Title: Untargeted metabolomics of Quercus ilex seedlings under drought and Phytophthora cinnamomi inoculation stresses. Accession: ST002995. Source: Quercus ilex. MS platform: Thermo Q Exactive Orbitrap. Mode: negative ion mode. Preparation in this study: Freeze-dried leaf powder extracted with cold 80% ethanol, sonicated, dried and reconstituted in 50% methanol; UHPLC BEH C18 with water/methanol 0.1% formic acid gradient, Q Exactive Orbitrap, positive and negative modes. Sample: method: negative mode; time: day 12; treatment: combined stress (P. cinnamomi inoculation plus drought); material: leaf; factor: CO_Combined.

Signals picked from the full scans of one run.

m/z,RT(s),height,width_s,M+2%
131.9442,665,1.6e6,1,-
459.3266,666,1.3e6,2,-
91.0036,666,4.4e6,10,-
483.2720,667,1.5e6,3,6
113.0242,668,6.9e5,2,-
367.2307,669,8.7e5,14,-
113.5556,672,1.0e6,4,-
112.4198,673,9.7e5,3,-
430.9278,674,8.0e5,139,-
115.9205,675,4.6e6,5,-
391.2882,675,2.0e6,15,-
381.2313,675,2.0e6,4,-
78.9589,675,2.4e6,9,-
577.2755,677,1.3e6,3,-
112.4191,677,7.4e5,2,-
91.0036,677,3.5e6,1,-
459.3266,678,7.6e5,2,-
113.5544,678,6.8e5,3,-
91.0036,678,3.7e6,4,-
115.9205,681,4.3e6,11,-
112.4198,681,7.4e5,4,-
91.0036,681,3.5e6,3,-
425.2576,682,8.6e5,4,-
91.0036,682,3.9e6,3,-
112.4197,683,8.2e5,4,-
505.3322,684,1.3e6,2,-
573.3191,684,1.3e6,2,-
452.9225,684,6.7e6,144,-
112.4190,686,7.2e5,3,-
113.5566,687,6.8e5,3,-
112.9818,688,2.4e6,11,-
113.5557,689,7.3e5,5,-
459.3266,690,8.7e5,3,-
91.0036,690,4.0e6,7,-
113.5558,691,9.1e5,2,-
112.4194,691,8.9e5,4,-
112.9821,691,2.5e6,16,-
362.9406,691,1.9e6,145,-
91.0036,692,3.9e6,3,-
115.9205,693,4.0e6,5,-
101.9336,693,2.5e6,23,-
449.3122,695,8.6e5,4,-
158.9784,697,4.7e6,77,-
91.0036,697,3.8e6,3,-
115.9205,697,3.8e6,2,-
78.9589,697,2.9e6,21,-
91.0036,697,3.9e6,2,-
112.4186,699,7.6e5,2,-
91.0036,699,3.7e6,4,-
158.9784,699,5.0e6,4,-
113.5566,699,7.7e5,2,-
115.9205,700,3.6e6,3,-
78.9589,700,2.8e6,5,-
112.4195,701,7.0e5,4,-
582.8801,701,3.0e6,138,-
514.8925,702,4.0e6,140,-
321.2101,703,1.7e6,5,-
91.0036,703,3.6e6,3,-
520.9095,704,4.5e6,143,-
385.9384,704,8.2e5,143,-
786.8426,705,9.7e5,125,-
650.8675,706,2.0e6,136,-
115.9205,706,3.9e6,67,-
378.9180,707,7.1e6,151,-
656.8845,707,1.7e6,134,-
446.9055,708,4.8e6,149,-
91.0036,708,3.5e6,2,-
204.0300,708,8.4e5,149,-
721.5706,711,1.1e6,2,-
653.5834,711,1.0e6,2,-
158.9784,712,6.0e6,13,-
91.0036,712,3.5e6,4,-
113.5550,712,8.5e5,3,-
113.5558,713,9.3e5,2,-
112.4196,713,9.3e5,2,-
383.3528,713,7.2e5,3,-
91.0036,714,3.6e6,1,-
112.9817,714,2.2e6,16,-
491.3592,717,3.3e6,4,6
91.0036,717,3.7e6,3,-
559.3463,717,9.9e5,4,-
144.9233,721,2.0e6,48,-
112.4190,721,8.9e5,3,-
294.9530,722,1.8e6,159,-
91.0036,722,3.6e6,3,-
588.8971,722,3.1e6,141,-
113.5556,723,8.7e5,3,-
112.4203,723,7.6e5,2,-
101.9336,723,2.2e6,24,-
91.0036,724,3.3e6,2,-
113.5568,724,7.1e5,2,-
718.8548,726,1.4e6,129,-
112.4205,726,8.9e5,3,-
519.4050,727,2.1e6,3,-
473.3995,727,1.2e6,2,-
587.3926,727,7.2e5,3,-
724.8718,728,1.1e6,133,-
91.0036,729,3.8e6,4,-
112.9818,729,2.7e6,19,-
112.4190,731,9.2e5,3,-
